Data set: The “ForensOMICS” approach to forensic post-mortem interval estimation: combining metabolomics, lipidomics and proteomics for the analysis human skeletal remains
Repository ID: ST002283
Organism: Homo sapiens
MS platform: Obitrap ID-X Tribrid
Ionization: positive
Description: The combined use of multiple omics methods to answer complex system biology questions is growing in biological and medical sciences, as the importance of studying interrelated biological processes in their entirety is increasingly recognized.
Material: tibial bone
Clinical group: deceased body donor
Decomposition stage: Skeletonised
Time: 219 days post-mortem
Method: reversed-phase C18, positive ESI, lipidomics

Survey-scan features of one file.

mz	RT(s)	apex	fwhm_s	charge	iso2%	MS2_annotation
786.603	446	1.2e7	10	1	-	C44H85NO8P+
760.587	446	1.1e7	6	1	11	PC 34:1, C42H82NO8P [M+H]+
731.609	446	3.5e6	6	-	-	SM 36:1;O2, C41H83N2O6P [M+H]+
704.519	446	2.6e6	8	1	9
788.610	448	1.9e6	10	1	-
732.612	448	1.5e6	6	-	-
659.516	448	1.3e6	44	-	-
615.489	449	1.5e6	44	-	-
948.722	449	1.1e6	44	1	-
703.542	449	1.1e6	24	-	-
721.648	457	1.9e6	6	1	-
1073.311	459	1.3e6	6	1	62
1072.311	459	1.1e6	6	-	-
676.518	459	1.0e6	5	1	-
718.540	461	3.6e6	4	1	11
709.611	461	3.4e6	4	1	12
691.577	461	3.0e6	5	1	12
744.556	461	3.0e6	4	1	-
746.565	461	2.3e6	19	-	-
638.610	463	1.7e6	6	1	-	C40H80NO4+
774.603	464	1.4e6	7	1	11
538.521	465	1.8e7	6	1	8	Cer 34:1;O2, C34H67NO3 [M+H]+
520.511	465	1.2e7	6	1	7	C34H66NO2+
560.503	465	4.1e6	6	1	7
610.186	466	2.6e6	4	1	47
594.511	467	3.0e6	5	1	15
566.479	467	1.3e6	5	1	-
786.603	469	1.7e6	5	1	-	C44H85NO8P+
579.930	469	1.3e6	45	-	-
564.537	469	1.4e6	7	1	-	Cer 36:2;O2, C36H69NO3 [M+H]+
738.627	472	2.8e6	4	1	14
711.522	475	2.7e6	8	-	-
584.563	475	1.2e6	5	1	-	C36H73NO4 [M+H]+
663.456	476	2.3e8	6	1	11
680.482	476	1.6e8	6	1	11
708.513	476	1.4e8	8	1	13
685.437	476	1.1e7	7	1	12
732.552	476	1.6e6	8	1	-
677.502	476	1.1e6	6	1	-
736.545	477	5.0e6	8	1	-
707.494	477	1.9e6	8	-	-
722.529	477	1.8e6	8	1	-
773.540	477	1.6e6	7	1	13
731.493	477	1.1e6	7	-	-
751.556	478	1.2e6	9	1	-
774.603	480	4.9e6	6	1	11
800.618	482	9.6e6	6	1	15	C45H87NO8P+
686.631	482	4.9e6	5	1	9
641.573	482	1.2e6	5	1	-
540.537	484	2.1e6	6	1	10
885.554	489	1.1e6	5	1	20
552.537	492	1.2e6	5	1	-	Cer 35:1;O2, C35H69NO3 [M+H]+
540.537	494	5.0e6	5	1	8
550.630	494	4.5e6	5	1	9
785.655	495	1.3e6	5	1	27	SM 40:2;O2, C45H89N2O6P [M+H]+
788.618	496	4.0e6	5	1	10	PC 36:1, C44H86NO8P [M+H]+
758.571	496	1.4e6	4	1	-
759.639	497	2.1e6	5	1	14	SM 38:1;O2, C43H87N2O6P [M+H]+
566.552	499	1.4e6	6	1	10
811.670	499	1.6e6	9	1	15	C47H91N2O6P [M+H]+
684.205	502	2.1e6	5	1	47
451.500	504	1.2e6	5	1	-
505.511	505	1.7e6	5	1	-
788.620	508	1.7e6	7	1	16	PC 36:1, C44H86NO8P [M+H]+
489.516	510	2.3e6	5	1	-
666.642	511	1.5e6	5	1	11
814.634	514	2.6e7	5	1	16	PC 38:2, C46H88NO8P [M+H]+
566.552	514	6.0e6	7	1	-	Cer 36:1;O2, C36H71NO3 [M+H]+
548.542	514	3.0e6	6	-	-
588.534	515	1.5e6	7	1	-
549.545	516	1.1e6	7	1	-
568.567	516	1.7e6	5	1	-
704.549	516	1.1e6	7	1	13
799.671	518	1.4e6	6	1	21	SM 41:2;O2, C46H91N2O6P [M+H]+
756.667	523	2.7e6	5	1	20
802.635	524	1.9e6	6	1	13	PC 37:1, C45H88NO8P [M+H]+
786.603	526	1.4e6	6	1	-	PC 36:2, C44H84NO8P [M+H]+
672.616	526	1.3e6	5	1	-
714.663	528	2.7e6	4	1	15
724.491	532	4.4e6	5	1	10
679.433	532	2.4e6	5	1	11
846.696	535	1.3e6	9	1	17
610.578	535	1.2e6	5	1	23
813.686	538	8.9e6	6	1	15	SM 42:2;O2, C47H93N2O6P [M+H]+
758.224	540	1.8e6	5	1	58
787.671	540	5.6e6	6	1	14
662.589	543	1.5e6	7	1	19
860.712	547	1.1e6	5	1	18
686.631	547	1.7e6	5	1	8
548.505	548	4.2e6	5	1	6
810.684	551	2.0e6	5	1	19	HexCer 42:2;O2, C48H91NO8 [M+H]+
727.626	552	2.3e6	6	1	-
533.542	552	4.9e6	5	1	8	C35H69N2O+
479.532	552	2.3e6	6	1	7
728.658	552	1.4e6	6	1	-
377.324	554	1.4e6	5	1	-
517.547	556	4.9e6	6	1	8
741.641	558	4.3e6	5	1	19	C48H85O5+
786.699	558	1.7e6	5	1	14
723.631	558	1.6e6	5	1	17
